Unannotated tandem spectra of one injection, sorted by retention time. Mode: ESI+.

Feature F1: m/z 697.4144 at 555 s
TALL, above 20% of base peak: m/z 697.4149
MEDIUM, 5-20%: m/z 83.0840, 101.0597, 105.0027, 123.0407, 123.0810, 197.0729, 207.0992, 209.0772, 221.1140, 239.0958, 311.2981, 337.1974, 339.1376, 345.1527, 379.1671, 381.1893, 385.2212, 397.1813, 625.3188, 695.3508, 695.5127

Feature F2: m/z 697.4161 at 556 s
TALL, above 20% of base peak: m/z 697.4147
MEDIUM, 5-20%: m/z 105.0010, 109.1011, 123.0414, 125.0199, 165.0473, 197.0811, 295.1516, 330.1622, 343.1732, 351.2173, 367.1819, 465.2213, 471.1711, 695.3361
SHORT, below 5%: m/z 99.0444, 111.1189, 207.0977, 213.0345, 291.1538, 311.3037, 329.1666

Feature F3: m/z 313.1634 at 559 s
TALL, above 20% of base peak: m/z 97.0646, 113.0617, 123.0827, 139.0728, 173.0963, 311.1457, 313.1638
MEDIUM, 5-20%: m/z 85.0660, 107.0504, 123.0389, 125.0612, 127.1145, 153.0906, 181.0782, 183.0603, 197.0815, 223.0636, 235.1012, 237.1063, 253.1022, 311.1764, 311.3094

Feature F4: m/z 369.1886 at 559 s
TALL, above 20% of base peak: m/z 113.0611, 117.0689, 123.0417, 179.0694, 181.0849, 201.1672, 209.0814, 221.1098, 237.1096, 293.1395, 367.1734, 367.2172, 369.1920
MEDIUM, 5-20%: m/z 95.0838, 101.0610, 133.0968, 134.0678, 135.0827, 165.0534, 177.0830, 179.1033, 185.0811

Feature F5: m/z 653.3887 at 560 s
TALL, above 20% of base peak: m/z 653.3861
MEDIUM, 5-20%: m/z 99.0430, 109.1003, 123.0430, 123.1164, 125.0186, 137.0568, 197.0801, 341.1618
SHORT, below 5%: m/z 95.0843, 111.0815, 123.0813, 125.1348, 137.0994, 165.0505, 181.0843, 191.0720, 307.1473, 313.1634, 337.1484, 411.1631, 650.3625

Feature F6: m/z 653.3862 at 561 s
TALL, above 20% of base peak: m/z 653.3866
MEDIUM, 5-20%: m/z 83.0477, 139.0749, 177.0906, 197.0719, 357.1716, 650.3416, 651.3259
SHORT, below 5%: m/z 97.0661, 109.0661, 123.0400, 123.0806, 123.1173, 165.0543, 251.1217, 291.1224, 293.1374, 295.1509, 329.1576, 349.2184, 365.1919, 383.1705

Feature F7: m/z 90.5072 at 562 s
TALL, above 20% of base peak: m/z 79.9982, 83.9973, 88.0046, 89.0012
MEDIUM, 5-20%: m/z 78.9996, 84.0269, 87.0015

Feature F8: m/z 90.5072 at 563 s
TALL, above 20% of base peak: m/z 78.9992, 83.9973, 85.0011, 87.0017, 88.0035, 89.0045
MEDIUM, 5-20%: m/z 83.9785, 84.9456

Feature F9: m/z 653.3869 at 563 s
TALL, above 20% of base peak: m/z 653.3915
MEDIUM, 5-20%: m/z 99.0423, 101.0631, 112.0512, 113.0638, 121.0618, 123.0404, 137.0990, 139.0736, 153.0918, 181.0823, 199.0530, 221.1208, 237.1108, 247.1350, 255.1197, 271.1086, 409.2291, 651.3661
SHORT, below 5%: m/z 109.1009, 235.1252, 307.1567

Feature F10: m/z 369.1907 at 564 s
TALL, above 20% of base peak: m/z 123.0420, 123.0797, 367.2082, 369.1866
MEDIUM, 5-20%: m/z 109.1011, 137.0614, 179.1008, 181.0844, 183.0662, 195.0970, 197.0787, 211.1090, 219.0951, 237.1075, 253.1387, 255.1190, 267.1247, 270.0993, 285.0120, 295.1513, 311.1527, 367.1754

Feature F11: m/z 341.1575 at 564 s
TALL, above 20% of base peak: m/z 97.0621, 109.1005, 114.0912, 121.1005, 137.0702, 163.1148, 179.0684, 209.0838, 223.1295, 339.1207, 339.1862, 341.1549
MEDIUM, 5-20%: m/z 85.0644, 123.1160, 151.0626, 155.1077, 181.0824, 185.1362, 186.0239, 193.0826, 255.1241, 279.0593

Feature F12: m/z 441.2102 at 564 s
TALL, above 20% of base peak: m/z 98.0670, 121.0628, 123.0428, 123.0823, 125.0994, 137.0632, 157.0974, 163.0730, 193.0850, 209.0816, 255.1193, 439.2255
MEDIUM, 5-20%: m/z 97.0658, 133.1025, 151.0821, 211.0924, 211.1312, 221.0850, 237.1114, 267.1214, 268.1290, 439.1855

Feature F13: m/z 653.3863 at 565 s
TALL, above 20% of base peak: m/z 653.3851
MEDIUM, 5-20%: m/z 83.0880, 95.0492, 101.0685, 123.0432, 123.0849, 124.0869, 181.0842, 183.0642, 197.0826, 207.1336, 211.1327, 219.1039, 237.0723, 281.1038, 311.1495, 311.2949, 367.1791, 369.1990, 650.6488, 651.3301
SHORT, below 5%: m/z 237.1075

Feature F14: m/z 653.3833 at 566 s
TALL, above 20% of base peak: m/z 653.3903
MEDIUM, 5-20%: m/z 97.0648, 123.0405, 125.0618, 137.0613, 179.0695, 189.9810, 209.0777, 311.1490, 327.1431, 329.1622, 651.3633
SHORT, below 5%: m/z 121.1025, 157.0849, 171.0710, 179.1038, 181.0503, 182.0256, 213.0390, 215.0901, 227.0927, 255.1193

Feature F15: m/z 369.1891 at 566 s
TALL, above 20% of base peak: m/z 123.0430, 123.0796, 131.0710, 137.0582, 137.1010, 138.0685, 139.0745, 169.0894, 179.1075, 197.0808, 209.0815, 223.0948, 235.1348, 237.1154, 285.0066, 295.1525, 367.1718, 367.2076, 369.1882
MEDIUM, 5-20%: m/z 99.0410, 105.0683, 123.1199

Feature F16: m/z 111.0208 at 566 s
TALL, above 20% of base peak: m/z 78.9999, 88.0045, 97.0096, 98.0041
MEDIUM, 5-20%: m/z 79.9960, 83.9973, 89.0018, 93.0028, 93.9998, 98.9960, 100.0147, 101.0113, 106.0147, 107.0123, 109.0209
SHORT, below 5%: m/z 90.0765, 91.0062, 111.0177

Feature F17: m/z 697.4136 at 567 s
TALL, above 20% of base peak: m/z 123.0428, 697.4158
MEDIUM, 5-20%: m/z 97.0649, 121.0638, 179.0672, 181.0857, 209.0782, 227.0929, 253.1068, 285.1317, 311.2945, 339.1535, 341.1544, 357.1592, 367.2158, 379.1790, 429.3007, 695.4120
SHORT, below 5%: m/z 139.0747, 177.0890, 369.1602, 387.1987

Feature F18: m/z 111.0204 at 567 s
TALL, above 20% of base peak: m/z 78.9996, 83.9973, 88.0043, 97.0089, 98.0025, 100.0129
MEDIUM, 5-20%: m/z 79.9974, 84.9947, 89.0030, 91.0076, 92.9998, 98.9975, 101.0106, 106.0140
SHORT, below 5%: m/z 92.0029, 93.9975, 102.9581, 111.0196

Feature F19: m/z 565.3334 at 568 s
TALL, above 20% of base peak: m/z 565.3362
MEDIUM, 5-20%: m/z 83.0855, 95.0867, 97.0644, 99.0457, 111.0810, 123.0422, 123.0838, 137.1342, 223.1004, 235.1330, 255.1138, 282.2777, 299.3055, 310.3097, 311.3150, 327.3371, 453.2143, 562.3568, 563.3186
SHORT, below 5%: m/z 197.0791, 279.1190

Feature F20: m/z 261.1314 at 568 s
TALL, above 20% of base peak: m/z 261.1312
SHORT, below 5%: m/z 112.0811, 115.9653, 136.0510, 142.9903, 149.1192, 151.0686, 155.9687, 156.1124, 167.0117, 185.0957, 201.1198, 202.8682, 203.0310, 206.1192, 207.0335, 209.0177, 219.0993, 219.1842, 220.1508, 245.0956, 259.0852

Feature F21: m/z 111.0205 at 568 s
TALL, above 20% of base peak: m/z 78.9985, 88.0043, 97.0098, 98.0014
MEDIUM, 5-20%: m/z 79.9977, 83.9972, 89.0020, 94.0002, 100.0122, 106.0143, 109.0172
SHORT, below 5%: m/z 88.0905, 88.9010, 91.0080, 92.0051, 93.0023, 93.0456, 98.9376, 98.9955, 101.0104

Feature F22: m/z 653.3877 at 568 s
TALL, above 20% of base peak: m/z 653.3873
MEDIUM, 5-20%: m/z 109.1021, 111.0432, 111.1177, 123.0839, 139.0753, 141.0534, 157.0147, 167.1013, 181.0844, 183.0597, 188.0730, 209.0799, 217.0184, 265.1415, 269.1376, 281.1388, 289.1837, 309.1327, 329.1534, 345.1605
SHORT, below 5%: m/z 152.0740

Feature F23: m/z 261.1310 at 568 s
TALL, above 20% of base peak: m/z 261.1315
MEDIUM, 5-20%: m/z 85.1001, 95.0870, 123.0827, 123.1145, 131.0844, 142.9771, 143.0654, 151.1499, 162.0666, 168.9272, 180.0531, 183.1028, 184.9880, 191.1214, 195.8735, 200.9964, 205.1180, 214.9908, 220.8844, 245.1116
SHORT, below 5%: m/z 109.1027

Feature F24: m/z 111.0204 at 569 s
TALL, above 20% of base peak: m/z 78.9990, 88.0042, 97.0095, 98.0014
MEDIUM, 5-20%: m/z 83.9968, 89.0022, 93.0018, 98.9979, 100.0144, 106.0148, 109.0185
SHORT, below 5%: m/z 79.9961, 84.9955, 91.0103, 91.9886, 92.0052, 98.9612, 107.0108

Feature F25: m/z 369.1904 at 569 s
TALL, above 20% of base peak: m/z 99.0781, 101.0597, 119.0838, 121.0630, 123.0424, 123.0828, 123.1157, 137.0938, 139.0737, 141.0940, 165.0503, 181.0867, 183.0657, 195.0966, 197.0867, 237.1089, 251.1232, 295.1606, 367.1768, 369.1867
MEDIUM, 5-20%: m/z 117.0964, 152.0539

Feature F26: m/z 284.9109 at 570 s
TALL, above 20% of base peak: m/z 83.0856, 95.0848, 97.0644, 98.9613, 113.0612, 117.9599, 123.0793, 124.0831, 133.1044, 135.1147, 139.0716, 149.0660, 192.8691, 230.8734, 233.9000, 243.8864, 261.8971
MEDIUM, 5-20%: m/z 126.9665, 147.0821, 202.8693, 245.8767, 251.9088

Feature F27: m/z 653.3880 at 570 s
TALL, above 20% of base peak: m/z 653.3887
MEDIUM, 5-20%: m/z 123.0441, 137.0586, 183.0628, 329.1519, 354.1657, 651.3495
SHORT, below 5%: m/z 81.0705, 97.0670, 99.0463, 115.0758, 121.0615, 125.0601, 181.0882, 221.1502, 225.0747, 237.1121, 275.1603, 283.1113, 315.1442, 651.2727, 651.4002

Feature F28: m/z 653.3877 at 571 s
TALL, above 20% of base peak: m/z 653.3883
MEDIUM, 5-20%: m/z 109.1018, 123.0415, 123.0791, 311.1426, 313.1579, 343.1762, 345.1541, 349.1978, 651.5636
SHORT, below 5%: m/z 85.0270, 121.1006, 124.0846, 153.0925, 168.9526, 179.1068, 181.0851, 237.1111, 311.2972, 329.1641, 353.1584, 387.2024

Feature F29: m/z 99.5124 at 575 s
TALL, above 20% of base peak: m/z 78.9991, 88.0046, 89.0008, 98.0064
MEDIUM, 5-20%: m/z 83.9962, 88.0930, 93.0009, 97.0097
SHORT, below 5%: m/z 84.9917, 88.0649

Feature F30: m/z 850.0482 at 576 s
TALL, above 20% of base peak: m/z 807.9997, 809.0073
MEDIUM, 5-20%: m/z 123.0795, 137.0539, 162.9615, 164.9595, 174.9899, 187.9480, 211.0983, 212.9137, 227.9282, 228.9110, 245.9404, 319.9320, 353.2004, 425.2204, 543.9661, 655.9669, 675.9823, 676.9767, 809.0639, 850.0562

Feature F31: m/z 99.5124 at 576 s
TALL, above 20% of base peak: m/z 78.9997, 88.0041, 89.0016, 93.0057, 97.0087
MEDIUM, 5-20%: m/z 81.0706, 83.9977, 98.0026
SHORT, below 5%: m/z 79.9939

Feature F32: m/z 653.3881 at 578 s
TALL, above 20% of base peak: m/z 653.3854
MEDIUM, 5-20%: m/z 97.0651, 99.0799, 101.0589, 123.0804, 152.0834, 179.1044, 197.0806, 233.1128, 267.1212, 315.1584, 651.3371
SHORT, below 5%: m/z 95.0845, 137.0954, 163.1118, 179.0709, 193.0018, 281.0518, 283.1136, 435.2180, 650.3061, 650.4263

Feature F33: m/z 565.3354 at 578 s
TALL, above 20% of base peak: m/z 565.3365
MEDIUM, 5-20%: m/z 97.0651, 99.0432, 121.1022, 123.0414, 123.1168, 125.0676, 125.0934, 137.0969, 282.2827, 285.1312, 299.3033, 310.3078, 563.2569, 563.3445, 563.3850
SHORT, below 5%: m/z 89.0056, 101.0623, 109.1005, 137.1327, 205.0021, 279.1550

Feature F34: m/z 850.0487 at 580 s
TALL, above 20% of base peak: m/z 808.0001, 809.0067
MEDIUM, 5-20%: m/z 123.0793, 227.9253, 236.9579, 248.9120, 299.9258, 431.9471, 675.9779
SHORT, below 5%: m/z 141.0931, 152.9993, 158.9549, 167.9404, 172.8644, 173.9832, 209.0781, 229.9269, 246.9261, 247.9292, 311.2936, 415.1953, 695.9799

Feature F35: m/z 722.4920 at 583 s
TALL, above 20% of base peak: m/z 115.0754, 193.0828, 251.0464, 327.0754, 383.1456, 439.2010, 495.2658, 607.4003, 663.4589, 664.4694, 685.4372
MEDIUM, 5-20%: m/z 157.0843, 199.0012, 211.0946, 225.1455, 233.0344, 387.2079, 403.1953, 440.2076, 496.2764, 497.2703, 552.3321

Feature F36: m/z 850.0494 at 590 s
TALL, above 20% of base peak: m/z 807.9995, 809.0011
MEDIUM, 5-20%: m/z 97.0687, 165.9435, 227.9275, 228.9136, 675.9855
SHORT, below 5%: m/z 99.0459, 123.0411, 164.9588, 175.9858, 256.9622, 299.9283, 347.9868, 348.9780, 413.1729, 425.2214, 435.2841, 456.9561, 543.9651, 563.9652, 809.9913

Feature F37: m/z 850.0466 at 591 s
TALL, above 20% of base peak: m/z 808.0018
MEDIUM, 5-20%: m/z 123.0429, 165.9426, 212.9161, 225.9302, 227.9260, 236.9582, 245.9348, 319.9363, 437.2560, 451.9485, 675.9786, 809.0046, 850.0364
SHORT, below 5%: m/z 85.0676, 199.9963, 232.9214, 247.9321, 255.1206, 457.2458, 583.9739, 655.9752

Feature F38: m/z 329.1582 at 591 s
TALL, above 20% of base peak: m/z 85.0633, 95.0508, 99.0830, 109.0654, 111.0840, 120.9657, 123.0457, 123.0784, 125.0558, 137.0958, 139.0775, 147.1172, 153.0975, 155.0950, 181.0822, 232.8624, 244.8846, 245.8885, 246.8740, 255.1229, 327.1368, 329.1605

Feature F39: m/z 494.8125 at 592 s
TALL, above 20% of base peak: m/z 95.0866, 99.0827, 109.1003, 123.0413, 123.0796, 125.0990, 139.0760, 190.8721, 191.1284, 215.7953, 274.8020, 276.7928, 318.8053, 363.7881, 381.8005, 426.8099, 453.7920, 469.8114, 471.7883, 489.8056, 493.2330, 493.2974

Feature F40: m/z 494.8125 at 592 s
TALL, above 20% of base peak: m/z 97.0635, 99.0444, 115.0726, 123.0430, 123.0805, 123.1199, 125.0625, 151.0745, 172.8628, 211.1358, 251.0901, 274.8021, 318.7884, 363.7891, 379.8159, 381.8019, 382.7868, 426.7979, 471.7918, 487.8061, 489.8110
MEDIUM, 5-20%: m/z 121.1012

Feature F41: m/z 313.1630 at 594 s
TALL, above 20% of base peak: m/z 95.0475, 95.0867, 97.0662, 99.0444, 99.0787, 101.0615, 105.0729, 111.0451, 113.0587, 121.0653, 121.1045, 123.0416, 133.0991, 169.0482, 181.0811, 195.1349, 255.1204, 276.1815, 295.2243, 311.1179, 311.1687, 313.1599

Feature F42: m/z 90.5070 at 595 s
TALL, above 20% of base peak: m/z 78.9994, 88.0049, 89.0019
MEDIUM, 5-20%: m/z 79.9960, 83.9971, 84.9458, 87.0035

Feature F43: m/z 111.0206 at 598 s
TALL, above 20% of base peak: m/z 78.9990, 88.0043, 97.0100, 98.0042
MEDIUM, 5-20%: m/z 79.9969, 83.9970, 89.0018, 93.0040, 98.9985, 100.0137, 101.0092, 106.0132, 107.0133, 109.0180
SHORT, below 5%: m/z 88.1182, 93.9995

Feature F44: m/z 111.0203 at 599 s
TALL, above 20% of base peak: m/z 78.9984, 88.0040, 89.0019, 97.0095
MEDIUM, 5-20%: m/z 79.9967, 83.9972, 98.0021, 98.9960, 100.0130, 106.0162, 109.0205
SHORT, below 5%: m/z 84.9912, 91.0087, 93.0022, 99.9982, 101.0111, 107.0114, 111.0224

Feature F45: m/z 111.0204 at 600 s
TALL, above 20% of base peak: m/z 78.9993, 88.0041, 97.0097, 98.0029
MEDIUM, 5-20%: m/z 79.9973, 83.9973, 89.0021, 93.0016, 100.0141, 101.0115, 106.0159, 109.0177
SHORT, below 5%: m/z 84.9951, 99.0011, 107.0118

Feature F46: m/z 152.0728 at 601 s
TALL, above 20% of base peak: m/z 82.0651, 95.0594, 110.0344, 110.0742, 111.0662, 111.0831, 116.9683, 122.0938, 124.0778, 125.1067, 128.9684, 133.0815, 134.0683, 136.0388

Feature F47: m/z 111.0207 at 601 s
TALL, above 20% of base peak: m/z 78.9984, 79.9963, 88.0046, 89.0018, 91.0083, 97.0094, 98.0060, 100.0143, 106.0144, 109.0178
MEDIUM, 5-20%: m/z 82.9391, 83.9955, 87.0027, 92.9998, 94.0643, 97.9337, 98.9593, 99.9471
SHORT, below 5%: m/z 101.0109

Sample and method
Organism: Gordonibacter sp.
Instrument: maXis
Preparation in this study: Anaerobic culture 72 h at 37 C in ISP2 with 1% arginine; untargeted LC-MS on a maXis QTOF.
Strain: 28C
Medium: ISP2 with 1% arginine
Method: maXis
Time: 72 h
Setting: anaerobic, 37 C
Project: UCSF E lenta cultures of 30 isolates
